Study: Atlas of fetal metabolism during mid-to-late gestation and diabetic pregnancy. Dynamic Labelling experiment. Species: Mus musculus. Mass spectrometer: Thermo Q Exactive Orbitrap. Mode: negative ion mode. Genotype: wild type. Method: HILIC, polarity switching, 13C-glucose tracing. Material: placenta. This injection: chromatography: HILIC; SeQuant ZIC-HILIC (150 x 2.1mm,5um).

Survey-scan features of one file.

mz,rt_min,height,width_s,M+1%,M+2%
240.8694,10.89,5.2e4,24,-,-
554.0838,10.89,5.1e4,14,-,-
286.9326,10.89,4.1e4,27,-,-
615.0890,10.89,4.1e4,24,-,-
238.8687,10.89,3.9e4,24,-,-
354.8935,10.89,3.0e4,17,-,-
234.8708,10.89,2.9e4,48,-,-
308.9145,10.89,2.4e4,21,-,-
242.8716,10.89,2.1e4,44,-,-
239.8699,10.89,1.8e4,41,-,-
236.8685,10.89,1.7e4,21,-,-
276.8650,10.89,1.5e4,14,-,-
597.0776,10.89,1.1e4,17,-,-
145.0126,10.94,1.7e4,34,-,-
330.8962,10.94,1.6e4,25,-,-
307.9492,10.94,6.7e3,52,-,-
436.8421,11.01,1.4e4,155,-,-
351.8584,11.01,1.0e4,35,-,-
201.1342,11.07,1.9e5,21,8,-
368.9974,11.07,5.5e4,18,-,-
132.9218,11.07,3.4e4,371,-,-
131.0348,11.07,2.4e4,25,-,-
220.9171,11.07,1.8e4,117,-,-
223.1163,11.07,1.7e4,14,-,-
149.9849,11.07,1.4e4,14,-,-
320.8731,11.07,1.0e4,107,-,-
238.9277,11.12,2.1e4,114,-,-
326.8499,11.12,1.2e4,124,-,-
386.8449,11.12,1.1e4,104,-,-
206.9099,11.12,1.1e4,21,-,-
359.8692,11.12,9.9e3,97,-,-
462.0648,11.18,4.8e4,14,-,-
230.5284,11.18,4.7e4,14,-,-
304.8995,11.18,4.0e4,127,-,-
818.2589,11.18,1.9e4,17,72,-
216.1341,11.24,2.3e4,14,-,-
161.0915,11.24,2.2e4,21,-,-
248.0222,11.24,1.0e4,17,-,-
224.9052,11.24,7.5e3,28,-,-
189.1230,11.30,5.5e4,17,-,-
432.9686,11.30,3.5e4,14,-,-
457.6006,11.30,2.6e4,14,-,-
166.0453,11.30,1.6e4,86,-,-
204.0321,11.30,1.5e4,17,-,-
224.0816,11.30,1.1e4,522,-,-
235.1802,11.30,8.6e3,39,-,-
264.1593,11.30,6.9e3,28,-,-
131.0810,11.36,2.1e5,28,6,-
114.9325,11.36,1.2e5,45,-,-
192.9099,11.36,1.2e5,45,-,-
134.8930,11.36,1.1e5,21,-,-
196.9019,11.36,9.9e4,45,-,-
273.8819,11.36,7.7e4,45,-,-
118.9253,11.36,5.8e4,48,-,-
601.0060,11.36,5.2e4,18,-,-
99.9242,11.36,5.1e4,48,-,-
176.8938,11.36,4.4e4,45,-,-
350.8587,11.36,3.6e4,45,-,-
136.8900,11.36,3.4e4,25,-,-
274.8796,11.36,3.0e4,45,-,-
178.9015,11.36,2.3e4,45,-,-
899.2843,11.36,2.0e4,21,78,-
244.8734,11.36,1.8e4,35,-,-
270.8873,11.36,1.7e4,42,-,-
138.9089,11.36,1.6e4,45,-,-
171.0732,11.36,1.4e4,28,-,-
156.9195,11.36,1.4e4,38,-,-
189.0399,11.36,1.3e4,24,-,-
110.9383,11.36,1.3e4,107,-,-
135.8931,11.36,1.3e4,17,-,-
177.9015,11.36,1.1e4,35,-,-
497.0630,11.41,1.2e5,18,-,-
442.0149,11.41,9.4e4,21,-,-
543.9627,11.41,9.1e4,17,-,-
402.9929,11.41,6.3e4,18,-,-
565.9443,11.41,5.7e4,17,-,-
587.9261,11.41,3.5e4,17,-,-
622.9880,11.41,3.4e4,14,-,-
362.0491,11.41,3.1e4,21,-,-
519.0449,11.41,1.9e4,14,-,-
609.9080,11.41,1.9e4,14,-,-
116.9322,11.41,1.6e4,21,-,-
236.9201,11.41,1.3e4,155,-,-
200.9410,11.41,8.2e3,24,-,-
127.0133,11.41,8.2e3,100,-,-
237.0979,11.47,2.2e4,21,-,-
282.9095,11.47,1.3e4,164,-,-
980.3104,11.47,1.1e4,14,84,-
182.9298,11.47,8.9e3,87,-,-
208.9331,11.53,4.0e4,41,-,-
259.0212,11.53,3.0e4,21,-,-
168.9890,11.53,1.8e4,14,-,-
246.8966,11.53,1.7e4,48,-,-
210.9301,11.53,1.6e4,42,-,-
286.9107,11.59,1.7e4,38,-,-
246.0559,11.65,1.5e4,48,-,-
180.9245,11.65,1.2e4,48,-,-
413.9575,11.65,9.5e3,65,-,-
416.8402,11.70,3.2e4,114,-,-
286.8891,11.70,1.6e4,66,-,-
293.8974,11.70,1.5e4,165,-,-
253.9049,11.70,1.2e4,117,-,-
125.0592,11.70,7.9e3,55,-,-
128.0701,11.76,7.1e4,20,-,-
187.1436,11.76,5.9e4,17,-,-
144.9738,11.76,3.8e4,107,-,-
456.8327,11.76,1.3e4,104,-,-
116.9226,11.76,1.3e4,62,-,-
274.9238,11.76,8.2e3,51,-,-
267.9567,11.76,7.8e3,66,-,-
422.8413,11.76,7.4e3,62,-,-
83.0123,11.76,7.0e3,38,-,-
114.9325,11.82,9.7e4,68,-,-
273.8819,11.82,6.3e4,68,-,-
99.9242,11.82,4.7e4,65,-,-
350.8586,11.82,2.9e4,71,-,-
343.8947,11.82,2.3e4,120,-,-
258.9021,11.82,2.0e4,165,-,-
244.8735,11.82,1.7e4,48,-,-
194.9135,11.82,1.6e4,62,-,-
156.9194,11.82,1.5e4,62,-,-
522.8021,11.82,9.6e3,27,-,-
210.0789,11.82,9.0e3,65,-,-
244.9044,11.87,9.6e4,133,-,-
192.9099,11.87,8.8e4,71,-,-
310.8762,11.87,7.8e4,127,-,-
178.9324,11.87,2.3e4,214,-,-
138.9088,11.87,1.5e4,55,-,-
270.8870,11.87,1.5e4,48,-,-
368.8814,11.87,1.0e4,65,-,-
366.8423,11.87,9.9e3,80,-,-
260.8786,11.87,9.3e3,104,-,-
322.8834,11.87,9.2e3,110,-,-
169.1218,11.87,7.8e3,45,-,-
184.9364,11.87,7.2e3,27,-,-
115.0497,11.87,6.8e3,17,-,-
334.8946,11.93,1.5e5,124,-,-
204.9118,11.93,1.2e5,434,-,-
118.9252,11.93,5.2e4,65,-,-
176.8937,11.93,3.4e4,68,-,-
370.8705,11.93,2.8e4,117,-,-
307.9936,11.93,2.0e4,168,-,-
347.9859,11.93,1.4e4,165,-,-
220.8857,11.93,1.1e4,155,-,-
137.0228,11.93,8.6e3,93,-,-
298.8944,11.93,8.4e3,62,-,-
284.8660,11.93,8.4e3,27,-,-
362.8762,11.93,8.3e3,51,-,-
119.0334,11.93,6.8e3,34,-,-
294.9023,11.99,1.4e5,127,-,-
400.8660,11.99,7.3e4,120,-,-
312.9128,11.99,6.4e4,124,-,-
350.8685,11.99,4.9e4,120,-,-
417.9734,11.99,3.9e4,117,-,-
393.9548,11.99,1.7e4,164,-,-
327.9836,11.99,1.5e4,124,-,-
116.9313,11.99,1.4e4,45,-,-
120.9948,11.99,1.2e4,120,-,-
589.9085,11.99,1.0e4,100,-,-
177.9015,11.99,1.0e4,27,-,-
72.9682,11.99,7.7e3,34,-,-
344.8645,11.99,6.9e3,27,-,-
227.1638,11.99,6.9e3,31,-,-
196.9018,12.04,7.6e4,68,-,-
209.0892,12.04,1.6e4,120,-,-
433.9470,12.04,1.1e4,100,-,-
178.0527,12.04,8.5e3,69,-,-
434.8532,12.04,8.3e3,79,-,-
453.9497,12.04,7.9e3,41,-,-
141.0541,12.04,7.4e3,45,-,-
165.0176,12.10,5.9e4,24,-,-
268.9232,12.10,5.4e4,130,-,-
209.0076,12.10,4.6e4,17,-,-
320.8940,12.10,4.4e4,137,-,-
156.9502,12.10,1.5e4,324,-,-
392.8325,12.10,1.0e4,34,-,-
526.8163,12.10,7.9e3,55,-,-
485.1963,12.16,1.6e5,21,20,-
367.1079,12.16,3.7e4,24,-,-
507.1779,12.16,2.4e4,24,-,-
473.0716,12.16,1.7e4,21,-,-
529.1597,12.16,1.5e4,14,-,-
523.9367,12.16,1.4e4,117,-,-
358.8788,12.16,1.1e4,69,-,-
506.8293,12.16,9.3e3,48,-,-
279.9053,12.16,9.3e3,58,-,-
250.0353,12.16,8.0e3,68,-,-
271.2267,12.16,6.8e3,24,-,-
345.1261,12.21,7.0e4,24,-,-
187.1185,12.21,3.2e4,21,-,-
360.8862,12.21,2.6e4,124,-,-
407.1004,12.21,1.2e4,17,-,-
319.8976,12.21,1.2e4,114,-,-
451.0903,12.21,1.0e4,14,-,-
199.1048,12.28,2.5e4,17,-,-
371.0404,12.28,2.4e4,17,-,-
305.0692,12.28,1.7e4,20,-,-
157.0966,12.28,1.1e4,14,-,-
542.7901,12.28,8.0e3,62,-,-
297.9158,12.28,7.6e3,69,-,-
272.9204,12.28,7.2e3,35,-,-
208.1051,12.33,1.3e4,17,-,-
262.1437,12.33,9.9e3,80,-,-
377.9810,12.39,6.3e4,120,-,-
171.9587,12.39,3.9e4,388,-,-
292.8901,12.39,2.2e4,173,-,-
166.0454,12.39,1.7e4,152,-,-
420.8529,12.39,1.3e4,110,-,-
361.0023,12.39,1.3e4,93,-,-
292.1905,12.39,9.5e3,27,-,-
206.9099,12.39,9.1e3,82,-,-
426.9737,12.39,8.5e3,28,-,-
235.1802,12.39,7.9e3,35,-,-
277.9234,12.45,6.3e4,120,-,-
237.9308,12.45,3.5e4,168,-,-
483.9449,12.45,2.2e4,110,-,-
321.0098,12.45,2.1e4,148,-,-
460.8449,12.45,1.6e4,114,-,-
426.8575,12.45,1.2e4,117,-,-
380.8604,12.45,1.0e4,72,-,-
499.9186,12.45,9.3e3,86,-,-
286.9238,12.45,9.0e3,93,-,-
416.8516,12.45,8.9e3,24,-,-
440.8582,12.50,2.4e4,114,-,-
476.8172,12.50,1.4e4,103,-,-
234.9435,12.50,1.3e4,103,-,-
316.8907,12.50,1.3e4,114,-,-
229.9338,12.50,1.2e4,107,-,-
482.8231,12.50,1.0e4,107,-,-
315.8839,12.56,1.2e4,48,-,-
116.9322,12.56,9.4e3,231,-,-
208.0964,12.56,9.4e3,103,-,-
144.0649,12.56,8.0e3,86,-,-
178.0606,12.56,6.8e3,24,-,-
96.9911,12.62,8.7e3,150,-,-
185.9629,12.62,8.7e3,24,-,-
286.8890,12.62,7.6e3,27,-,-
172.0599,12.67,1.6e5,14,-,-
407.9880,12.67,1.3e5,14,-,-
110.0231,12.67,1.2e5,17,-,-
111.0072,12.67,1.2e5,17,-,-
159.5259,12.67,8.4e4,14,-,-
146.0442,12.67,8.4e4,17,-,-
128.5257,12.67,7.1e4,14,-,-
284.0400,12.67,5.3e4,14,-,-
401.9801,12.67,3.8e4,14,-,-
258.9198,12.67,3.8e4,715,-,-
379.9982,12.67,3.6e4,14,-,-
358.0164,12.67,3.4e4,14,-,-
447.9803,12.67,3.3e4,14,-,-
462.0022,12.67,3.3e4,14,-,-
336.8970,12.67,3.2e4,24,-,-
483.9838,12.67,3.1e4,14,-,-
513.9515,12.67,2.8e4,14,-,-
173.0075,12.67,2.6e4,27,-,-
505.9638,12.67,2.6e4,14,-,-
233.9228,12.67,2.6e4,324,-,-
154.0493,12.67,1.7e4,30,-,-
257.9235,12.67,1.3e4,485,-,-
234.8708,12.67,1.0e4,60,-,-
184.9364,12.67,9.7e3,27,-,-
335.8988,12.67,9.5e3,72,-,-
232.9233,12.73,1.7e5,357,-,-
208.9331,12.73,3.8e4,56,-,-
210.9301,12.73,1.9e4,46,-,-
286.9107,12.73,1.8e4,17,-,-
234.9199,12.73,1.6e4,341,-,-
134.9839,12.73,8.6e3,55,-,-
183.1010,12.73,8.2e3,110,-,-
299.2578,12.73,7.4e3,78,-,-
94.9760,12.78,1.8e4,170,-,-
329.9230,12.78,9.6e3,65,-,-
215.0547,12.78,8.9e3,41,-,-
153.0904,12.78,7.4e3,34,-,-
568.9523,12.84,1.7e4,33,-,-
432.9939,12.84,1.6e4,33,-,-
235.1802,12.84,1.1e4,204,-,-
305.2141,12.84,9.2e3,99,-,-
221.0805,12.84,9.1e3,82,-,-
230.0744,12.89,7.7e4,23,-,-
188.0338,12.89,3.0e4,700,-,-
480.0961,12.89,2.2e4,26,-,-
340.0460,12.89,1.7e4,30,-,-
363.0383,12.89,1.0e4,17,-,-
357.0250,12.95,2.0e5,26,8,-
203.0553,12.95,1.6e5,30,-,-
265.0558,12.95,1.0e5,23,-,-
115.9191,12.95,8.8e4,207,-,-
459.1403,12.95,8.3e4,20,14,-
419.1479,12.95,8.1e4,17,-,-
251.0612,12.95,8.1e4,23,-,-
300.0539,12.95,6.6e4,23,-,-
353.1764,12.95,6.6e4,17,-,-
525.1115,12.95,6.5e4,17,-,-
143.0810,12.95,6.3e4,26,-,-
223.0865,12.95,5.7e4,23,-,-
181.0577,12.95,5.6e4,26,-,-
146.0937,12.95,5.4e4,20,-,-
287.0377,12.95,5.1e4,23,-,-
356.1843,12.95,5.0e4,30,-,-
372.9988,12.95,4.9e4,26,-,-
269.0719,12.95,4.9e4,20,-,-
307.0276,12.95,4.6e4,23,-,-
374.1323,12.95,4.5e4,23,-,-
327.0299,12.95,4.1e4,26,-,-
334.1402,12.95,3.7e4,23,-,-
565.1038,12.95,3.6e4,20,-,-
199.0683,12.95,2.9e4,26,-,-
455.1248,12.95,2.9e4,17,-,-
406.0176,12.95,2.8e4,26,-,-
329.1582,12.95,2.7e4,23,-,-
477.1057,12.95,2.6e4,17,-,-
205.0759,12.95,2.6e4,20,-,-
225.0817,12.95,2.4e4,17,-,-
433.1423,12.95,2.2e4,17,-,-
267.0354,12.95,2.1e4,17,-,-
631.0751,12.95,2.1e4,20,-,-
541.0850,12.95,2.0e4,13,-,-
457.0179,12.95,1.9e4,17,-,-
301.0642,12.95,1.7e4,20,-,-
163.0471,12.95,1.7e4,17,-,-
482.9715,12.95,1.5e4,20,-,-
246.0560,12.95,1.2e4,63,-,-
329.0505,12.95,1.2e4,20,-,-
331.0459,12.95,1.2e4,20,-,-
478.9991,12.95,1.1e4,13,-,-
349.0119,12.95,1.1e4,23,-,-
386.1802,12.95,1.1e4,196,-,-
581.0781,12.95,1.1e4,13,-,-
297.2421,12.95,1.1e4,341,-,-
583.0700,12.95,1.1e4,17,-,-
671.0676,12.95,1.0e4,20,-,-
389.0218,12.95,1.0e4,17,-,-
172.9910,12.95,9.7e3,93,-,-
125.0956,12.95,9.3e3,163,-,-
184.0604,12.95,9.3e3,37,-,-
461.1580,12.95,9.0e3,102,-,-
116.9192,12.95,8.7e3,50,-,-
269.1019,12.95,8.5e3,20,-,-
145.0904,13.00,5.4e4,20,-,-
205.0524,13.00,4.5e4,30,-,-
440.1038,13.00,4.2e4,26,-,-
141.0653,13.00,3.2e4,30,-,-
263.0793,13.00,2.9e4,23,-,-
337.1841,13.00,2.9e4,39,-,-
412.9913,13.00,2.6e4,30,-,-
186.1120,13.00,1.9e4,835,-,-
145.0889,13.00,1.8e4,23,-,-
236.1039,13.00,1.6e4,405,-,-
294.1777,13.00,1.5e4,734,-,-
165.0627,13.00,1.5e4,26,-,-
448.9882,13.00,1.4e4,20,-,-
341.0561,13.00,1.4e4,20,-,-
136.8901,13.00,1.1e4,40,-,-
365.0144,13.00,1.1e4,13,-,-
125.0592,13.00,1.0e4,123,-,-
423.0048,13.00,9.4e3,17,-,-
262.1437,13.00,8.8e3,33,-,-
544.9452,13.00,8.5e3,20,-,-
397.0173,13.06,9.4e4,33,9,-
229.0790,13.06,5.9e4,39,-,-
126.0544,13.06,4.4e4,56,-,-
134.8930,13.06,3.0e4,53,-,-
478.9626,13.06,2.2e4,36,-,-
393.0016,13.06,2.1e4,30,-,-
488.9805,13.06,2.1e4,30,-,-
255.0385,13.06,1.1e4,33,-,-
194.0895,13.12,5.6e4,43,-,-
462.9890,13.12,5.2e4,36,-,-
210.0843,13.12,2.5e4,36,-,-
417.1779,13.12,9.5e3,36,-,-
155.0445,13.12,8.6e3,56,-,-
71.0123,13.12,8.2e3,50,-,-
193.0710,13.12,8.2e3,26,-,-
279.9053,13.12,7.3e3,27,-,-
502.9813,13.17,2.8e4,39,-,-
518.9547,13.17,1.2e4,30,-,-
137.0227,13.17,8.1e3,204,-,-
174.9605,13.22,1.4e4,360,-,-
246.8966,13.22,1.3e4,53,-,-
162.8918,13.22,8.1e3,56,-,-
134.0708,13.22,7.6e3,36,-,-
180.9245,13.28,1.0e4,50,-,-
347.9860,13.28,9.7e3,20,-,-
286.8891,13.28,9.5e3,16,-,-
523.9371,13.28,9.2e3,13,-,-
310.9005,13.28,8.4e3,16,-,-
358.8789,13.28,8.0e3,13,-,-
120.9948,13.28,7.8e3,16,-,-
350.8588,13.33,1.2e4,33,-,-
196.9273,13.33,1.1e4,223,-,-
253.9048,13.33,1.1e4,104,-,-
236.9201,13.33,8.9e3,16,-,-
122.0312,13.33,8.1e3,13,-,-
250.0354,13.33,7.6e3,23,-,-
420.8530,13.39,1.2e4,16,-,-
319.8975,13.39,9.5e3,20,-,-
207.1375,13.39,7.9e3,30,-,-
105.0541,13.44,8.3e3,90,-,-
264.1593,13.44,8.2e3,50,-,-
